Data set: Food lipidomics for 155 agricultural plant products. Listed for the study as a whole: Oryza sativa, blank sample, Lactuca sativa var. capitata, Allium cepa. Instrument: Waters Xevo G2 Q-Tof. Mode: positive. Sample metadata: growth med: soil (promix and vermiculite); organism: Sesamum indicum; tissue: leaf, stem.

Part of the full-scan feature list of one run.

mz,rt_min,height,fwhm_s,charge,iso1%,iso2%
865.682,6.63,1.1e3,11,-,-,-
429.323,6.63,1.0e3,4,-,-,-
149.023,6.63,5.6e2,11,-,-,-
880.622,6.63,5.2e2,6,-,-,-
824.695,6.63,4.0e2,5,-,-,-
128.107,6.63,4.0e2,10,-,-,-
761.608,6.63,3.4e2,4,-,-,-
865.696,6.64,1.4e3,5,1,85,17
881.632,6.64,9.8e2,3,-,-,-
869.573,6.64,6.9e2,5,-,-,-
658.611,6.64,4.8e2,8,-,-,-
812.594,6.66,5.3e2,4,-,-,-
171.152,6.66,3.9e2,8,-,-,-
338.340,6.68,7.4e2,4,-,-,-
568.471,6.68,3.8e2,7,-,-,-
913.772,6.68,3.3e2,5,-,-,-
884.723,6.69,8.6e2,4,-,-,-
535.516,6.69,6.7e2,4,-,-,-
898.722,6.69,4.9e2,3,-,-,-
139.122,6.69,4.5e2,7,-,-,-
696.465,6.69,4.0e2,4,-,-,-
1000.792,6.69,3.3e2,9,-,-,-
929.622,6.70,8.3e2,6,1,80,-
1026.849,6.70,7.5e2,5,1,59,-
873.700,6.70,5.7e2,5,-,-,-
921.745,6.70,4.5e2,4,-,-,-
647.627,6.70,3.3e2,5,-,-,-
929.588,6.71,6.1e2,4,-,-,-
892.713,6.71,5.3e2,2,-,-,-
1059.835,6.71,5.0e2,5,-,-,-
171.146,6.71,4.0e2,4,-,-,-
1441.003,6.71,3.0e2,5,-,-,-
888.749,6.72,9.5e2,6,-,-,-
551.429,6.72,4.4e2,10,-,-,-
391.284,6.73,1.4e3,7,-,-,-
850.611,6.73,1.3e3,4,-,-,-
1467.990,6.73,8.2e2,5,-,-,-
552.421,6.73,7.6e2,3,-,-,-
568.459,6.73,7.3e2,9,-,-,-
430.374,6.73,6.0e2,7,-,-,-
823.676,6.73,5.5e2,13,-,-,-
825.694,6.73,4.1e2,5,-,-,-
808.534,6.73,3.6e2,2,-,-,-
891.693,6.73,3.2e2,3,-,-,-
786.614,6.74,7.5e2,3,-,-,-
1447.958,6.74,7.3e2,7,1,84,-
973.647,6.74,5.8e2,3,-,-,-
1439.986,6.74,5.8e2,5,-,-,-
114.091,6.74,3.2e2,5,-,-,-
871.694,6.75,8.0e2,6,-,-,-
883.691,6.75,6.7e2,3,-,-,-
149.934,6.75,6.0e2,16,-,-,-
582.580,6.75,5.7e2,6,-,-,-
875.556,6.75,4.1e2,2,-,-,-
720.651,6.75,1.1e3,3,1,43,-
850.619,6.75,1.0e3,5,1,59,-
872.724,6.75,9.8e2,4,-,-,-
565.551,6.75,8.8e2,9,-,-,-
1469.954,6.75,7.2e2,4,-,-,-
782.564,6.75,6.7e2,9,-,-,-
874.588,6.75,5.9e2,3,-,-,-
761.591,6.75,5.9e2,5,-,-,-
554.445,6.75,5.8e2,5,-,-,-
129.100,6.75,3.4e2,6,-,-,-
781.560,6.75,3.3e2,9,-,-,-
741.718,6.76,8.8e2,4,1,38,-
760.578,6.76,7.0e2,6,1,29,-
786.580,6.76,3.7e2,3,-,-,-
760.613,6.76,3.4e2,3,-,-,-
1470.929,6.76,3.1e2,3,-,-,-
720.663,6.77,7.6e2,3,-,-,-
593.474,6.77,6.2e2,5,-,-,-
785.559,6.77,6.0e2,3,-,-,-
1448.945,6.77,6.0e2,4,-,-,-
1060.821,6.77,5.0e2,2,-,-,-
894.544,6.77,4.2e2,4,-,-,-
279.161,6.77,3.5e2,9,-,-,-
886.544,6.78,3.8e2,1,-,-,-
741.728,6.78,1.3e3,2,-,-,-
766.613,6.78,6.2e2,2,-,-,-
183.150,6.78,5.1e2,4,-,-,-
427.380,6.78,4.2e2,5,-,-,-
1448.001,6.78,3.1e2,3,-,-,-
708.641,6.78,4.5e2,6,-,-,-
852.608,6.78,3.3e2,4,-,-,-
301.217,6.78,3.1e2,8,-,-,-
767.653,6.78,2.9e2,4,-,-,-
796.670,6.79,1.3e3,2,-,-,-
757.545,6.79,1.0e3,2,-,-,-
537.438,6.79,9.9e2,7,-,-,-
784.570,6.79,7.3e2,3,-,-,-
708.659,6.79,7.3e2,3,-,-,-
1052.834,6.79,6.8e2,4,-,-,-
760.592,6.79,6.3e2,3,-,-,-
535.504,6.79,4.3e2,5,-,-,-
1024.805,6.79,9.6e2,6,-,-,-
149.023,6.79,6.3e2,3,-,-,-
190.959,6.79,6.1e2,4,-,-,-
699.592,6.79,3.5e2,2,-,-,-
596.595,6.80,9.1e2,4,-,-,-
756.551,6.80,8.1e2,6,-,-,-
898.728,6.81,1.0e3,11,-,-,-
430.375,6.81,7.3e2,3,-,-,-
765.621,6.81,4.4e2,6,-,-,-
582.472,6.81,4.1e2,6,-,-,-
170.130,6.81,8.9e2,9,-,-,-
857.534,6.81,5.8e2,3,-,-,-
1025.782,6.81,5.4e2,4,-,-,-
710.691,6.81,4.1e2,4,-,-,-
171.151,6.81,4.0e2,6,-,-,-
566.551,6.81,3.5e2,4,-,-,-
885.687,6.81,2.9e2,2,-,-,-
567.437,6.82,8.0e2,3,-,-,-
857.517,6.82,6.5e2,5,1,61,-
714.513,6.82,4.1e2,5,-,-,-
837.688,6.82,3.6e2,7,-,-,-
595.477,6.82,3.2e2,1,-,-,-
1008.822,6.83,8.0e2,3,-,-,-
838.691,6.83,6.2e2,2,-,-,-
700.668,6.83,5.9e2,2,-,-,-
1008.772,6.83,5.8e2,2,-,-,-
766.649,6.83,5.5e2,4,-,-,-
190.954,6.83,4.6e2,2,-,-,-
1465.010,6.84,1.4e3,2,-,-,-
858.703,6.84,8.9e2,3,1,64,-
620.597,6.84,7.8e2,3,1,34,-
1025.811,6.84,7.4e2,8,-,-,-
552.432,6.84,6.7e2,3,-,-,-
856.513,6.84,5.5e2,3,-,-,-
910.754,6.84,4.2e2,7,-,-,-
900.758,6.84,4.0e2,3,-,-,-
912.750,6.84,3.3e2,4,-,-,-
582.483,6.84,3.2e2,4,-,-,-
1038.859,6.84,3.6e2,3,-,-,-
551.435,6.84,3.6e2,3,-,-,-
169.134,6.84,9.8e2,8,-,-,-
423.365,6.84,5.0e2,6,-,-,-
797.642,6.84,4.9e2,4,-,-,-
899.729,6.84,4.6e2,2,-,-,-
914.751,6.84,3.9e2,4,-,-,-
183.150,6.84,3.3e2,2,-,-,-
756.564,6.85,1.0e3,2,-,-,-
996.825,6.85,9.7e2,3,-,-,-
1008.804,6.85,9.4e2,4,1,81,-
595.488,6.85,8.4e2,2,1,61,-
780.543,6.85,5.9e2,5,-,-,-
167.035,6.85,4.3e2,2,-,-,-
397.385,6.85,3.9e2,2,-,-,-
217.195,6.85,3.6e2,4,-,-,-
147.931,6.85,9.0e2,23,-,-,-
871.710,6.85,6.1e2,2,-,-,-
591.577,6.85,5.6e2,2,-,-,-
125.108,6.85,5.0e2,3,-,-,-
600.556,6.85,4.8e2,1,-,-,-
711.697,6.85,3.0e2,2,-,-,-
1013.773,6.85,2.9e2,3,-,-,-
661.627,6.86,1.3e3,4,-,-,-
1029.766,6.86,4.3e2,2,-,-,-
619.571,6.86,3.8e2,2,-,-,-
648.593,6.86,3.5e2,5,-,-,-
690.507,6.86,3.5e2,5,-,-,-
622.586,6.86,2.9e2,3,-,-,-
553.440,6.87,1.1e3,10,-,-,-
149.932,6.87,6.3e2,7,-,-,-
907.249,6.87,6.1e2,2,-,-,-
782.578,6.87,5.0e2,4,-,-,-
896.698,6.87,3.3e2,3,-,-,-
551.418,6.87,3.1e2,4,-,-,-
1034.824,6.87,1.3e3,4,1,54,-
696.644,6.87,5.1e2,4,-,-,-
600.567,6.87,4.4e2,2,-,-,-
1024.826,6.87,4.1e2,2,-,-,-
622.618,6.87,4.0e2,5,-,-,-
647.616,6.87,3.9e2,2,-,-,-
914.787,6.87,3.5e2,6,-,-,-
566.450,6.88,1.2e3,3,-,-,-
756.548,6.88,8.5e2,2,-,-,-
594.458,6.88,5.4e2,1,-,-,-
870.675,6.88,1.2e3,2,-,-,-
552.437,6.88,4.7e2,2,-,-,-
812.609,6.88,4.0e2,9,-,-,-
289.251,6.88,3.8e2,2,-,-,-
1438.978,6.88,3.2e2,1,-,-,-
908.280,6.88,3.1e2,3,-,-,-
1414.984,6.88,3.0e2,3,-,-,-
908.260,6.88,5.5e2,4,-,-,-
171.146,6.88,4.3e2,3,-,-,-
1038.887,6.88,3.5e2,2,-,-,-
714.522,6.88,3.4e2,3,-,-,-
1465.004,6.89,6.3e2,3,-,-,-
338.340,6.89,3.5e2,2,-,-,-
747.606,6.89,3.1e2,2,-,-,-
562.523,6.89,6.7e2,1,-,-,-
906.266,6.89,6.3e2,2,-,-,-
188.958,6.89,5.5e2,4,-,-,-
911.733,6.89,3.1e2,3,-,-,-
924.673,6.90,6.6e2,1,-,-,-
906.250,6.90,5.6e2,2,-,-,-
722.708,6.90,4.2e2,4,-,-,-
595.479,6.90,4.2e2,4,-,-,-
